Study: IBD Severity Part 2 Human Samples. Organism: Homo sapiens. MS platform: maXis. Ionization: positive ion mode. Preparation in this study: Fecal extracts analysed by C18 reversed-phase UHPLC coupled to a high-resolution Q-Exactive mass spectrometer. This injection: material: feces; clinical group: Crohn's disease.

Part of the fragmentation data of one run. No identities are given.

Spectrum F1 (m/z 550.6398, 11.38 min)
216.925 100
184.888 65
197.077 53
295.154 49
181.088 46
296.259 38
298.350 37
155.967 37
193.087 34

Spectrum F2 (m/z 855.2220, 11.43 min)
357.069 100
371.104 77
226.951 75
356.074 69
355.066 67
431.092 55
299.061 46
216.924 45
359.030 40
429.082 40
225.047 36
223.062 35
352.893 35
251.133 32
90.980 29
208.892 28
481.246 28
158.969 28
589.093 26
374.108 26
281.058 25
218.919 24

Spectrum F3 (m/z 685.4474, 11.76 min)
226.955 100
158.967 89
216.922 81
80.948 51
279.120 48
683.435 47
344.771 46
218.920 39
299.063 38
323.176 37
420.897 36

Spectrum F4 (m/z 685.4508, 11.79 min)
226.956 100
216.921 89
218.925 61
359.029 59
195.101 35

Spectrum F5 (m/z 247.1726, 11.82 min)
124.088 100
148.089 14
107.061 11
83.061 10
125.092 7
66.034 5
165.111 3

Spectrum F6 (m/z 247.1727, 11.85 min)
124.088 100
148.088 16
107.061 10
83.062 7
125.088 7
165.115 4
66.034 3

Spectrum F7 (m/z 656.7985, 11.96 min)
226.953 100
216.924 47
158.964 33
90.977 31
80.949 25
218.922 20
352.903 11
519.266 10
200.953 10
362.926 9
82.946 7
197.078 7
148.984 6
309.133 6
237.111 6
64.979 6
123.045 6
398.834 5
354.893 5
184.889 5
209.078 5
107.966 5

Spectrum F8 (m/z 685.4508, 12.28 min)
216.925 100
226.950 59
158.968 37
218.919 32
137.059 22
274.877 21
198.954 19
519.255 18
266.853 16
237.111 16

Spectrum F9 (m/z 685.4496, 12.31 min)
226.952 100
216.923 33
218.918 31
123.044 15
90.975 13
158.965 11
206.897 11
64.979 10
475.954 10
237.111 10
267.124 10
208.897 10
283.994 10
683.349 9
276.809 9
454.225 9

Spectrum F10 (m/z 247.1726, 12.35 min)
124.088 100
148.087 18
125.090 15
83.061 13
107.061 11
165.115 7
66.035 6
149.089 3

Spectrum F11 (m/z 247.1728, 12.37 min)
124.088 100
148.088 19
107.061 11
83.061 8
125.089 4
165.114 4
66.035 3

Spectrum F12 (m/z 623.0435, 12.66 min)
540.008 100
477.990 36
475.991 24
558.023 24
90.978 16
393.975 16
455.986 15
226.953 12
216.925 12
541.017 12
413.980 12
158.966 10
290.931 8
621.415 7
478.977 7
331.955 7
415.969 6
351.964 5
280.900 5
193.088 4
540.974 4
349.966 4

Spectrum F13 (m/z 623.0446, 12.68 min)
540.007 100
477.995 38
558.011 22
455.987 19
475.992 19
216.924 18
393.974 14
415.974 13
541.006 12
226.952 12
200.955 9
413.970 8
218.919 7
331.958 7
457.983 7
602.024 7
352.891 7
90.977 6
80.950 6
621.487 6
309.949 5
125.993 5

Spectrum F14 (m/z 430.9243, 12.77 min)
90.978 100
158.965 51
226.951 10
184.891 9
64.978 9
295.086 7
179.065 6
80.949 6
429.312 6
238.905 5

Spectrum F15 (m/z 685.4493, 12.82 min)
226.952 100
216.922 76
158.966 58
64.981 31
80.948 31
125.024 27
683.638 26
267.119 24
204.918 19

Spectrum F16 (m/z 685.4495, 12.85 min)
226.956 100
216.924 68
218.919 45
181.081 37
352.897 29
233.118 28
158.966 25
323.148 23
288.951 21
436.041 21
683.565 18
217.929 18

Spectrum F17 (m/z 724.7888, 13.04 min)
685.439 100
686.444 52
226.953 34
216.923 24
352.898 12
687.447 11
218.920 10
90.976 6
703.468 6
317.208 5
329.186 5
227.955 5
385.124 5
688.441 5
200.953 5

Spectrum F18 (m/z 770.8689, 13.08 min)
226.953 100
362.930 45
430.914 16
216.926 14
158.964 11
200.949 10
294.939 9
227.958 9
336.928 8
412.857 6
280.899 6
404.908 5
192.917 5
370.960 5
292.963 5
504.971 5
363.928 4

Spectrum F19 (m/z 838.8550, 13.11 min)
226.951 100
430.915 61
362.927 58
294.938 16
363.927 13
90.977 12
498.904 10
566.900 9
216.922 9
242.926 7
396.892 6
228.954 6
296.866 6
499.912 5
227.956 5
200.948 5
500.896 4
342.877 4
519.260 4
829.965 4

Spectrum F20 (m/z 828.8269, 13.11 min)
226.952 100
420.885 47
362.925 34
354.894 28
430.910 27
352.899 22
158.966 21
216.924 17
556.858 17
488.872 14
218.920 13
294.937 12
90.978 11
422.891 11
490.879 11
624.849 9
200.955 8
558.880 7
320.869 7
363.931 6
388.848 6
336.927 6

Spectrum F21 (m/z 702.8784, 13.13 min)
226.953 100
362.929 18
158.965 15
430.916 15
227.959 4
90.978 4
294.941 4
200.952 4
566.891 2

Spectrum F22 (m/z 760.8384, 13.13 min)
226.953 100
216.924 40
352.898 30
420.886 26
430.913 21
158.964 17
218.922 17
362.924 15
422.885 13
488.874 12
354.895 8
101.076 5
353.898 5
423.906 4
472.907 4
624.857 3

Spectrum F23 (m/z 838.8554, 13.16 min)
362.927 100
226.953 98
430.914 78
294.938 19
498.901 16
158.965 12
566.886 8
227.957 6
431.920 6
634.875 6
432.919 6
90.978 5
499.904 4
702.865 4
336.931 4
362.888 3
770.845 3
364.927 3
472.910 3
363.923 2
200.946 2

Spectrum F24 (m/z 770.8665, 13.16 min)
226.953 100
362.927 45
430.913 34
158.967 9
566.890 7
294.940 5
498.900 5
90.977 4
227.956 4
431.913 3
218.919 2
352.897 2

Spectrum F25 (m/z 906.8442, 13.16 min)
430.915 100
226.954 78
362.928 67
498.903 40
566.887 18
247.167 16
702.866 11
294.937 11
634.875 10
158.967 10
431.920 7
124.088 6
499.901 5
563.781 4
363.944 4
514.892 4
228.956 4
770.853 4
336.928 3
227.955 3
568.884 3
635.889 3

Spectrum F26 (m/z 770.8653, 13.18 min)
226.952 100
362.926 39
430.914 33
158.966 10
294.943 7
498.901 4
90.976 3
431.924 3
566.882 3
363.931 2
227.954 2

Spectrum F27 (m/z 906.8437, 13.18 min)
226.952 100
362.926 85
430.916 85
498.902 41
566.891 30
247.171 20
702.863 15
158.964 14
431.918 13
634.878 11
294.943 11
124.088 8
90.979 8
702.805 6
434.838 6
567.890 5
442.883 5
703.864 5
770.854 5
838.827 4
336.936 4
432.933 3

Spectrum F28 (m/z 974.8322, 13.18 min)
430.915 100
226.951 77
362.928 56
566.889 51
498.896 29
634.876 26
158.967 17
702.869 11
294.939 9
363.936 6
635.884 6
838.840 5
499.903 5
770.850 5
200.957 5
90.979 4
227.959 4
694.832 4
431.915 4
336.924 4
839.835 4
242.930 4

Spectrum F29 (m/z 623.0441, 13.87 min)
540.006 100
477.991 34
558.016 29
475.995 17
393.973 17
455.989 14
415.972 12
541.007 11
413.979 9
331.953 7
351.960 5
457.979 5
478.989 4
289.946 4

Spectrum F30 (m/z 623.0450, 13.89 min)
540.006 100
477.990 36
558.018 32
393.971 19
455.988 17
475.995 16
541.009 14
415.974 14
413.977 11
351.960 8
331.954 6
457.982 6
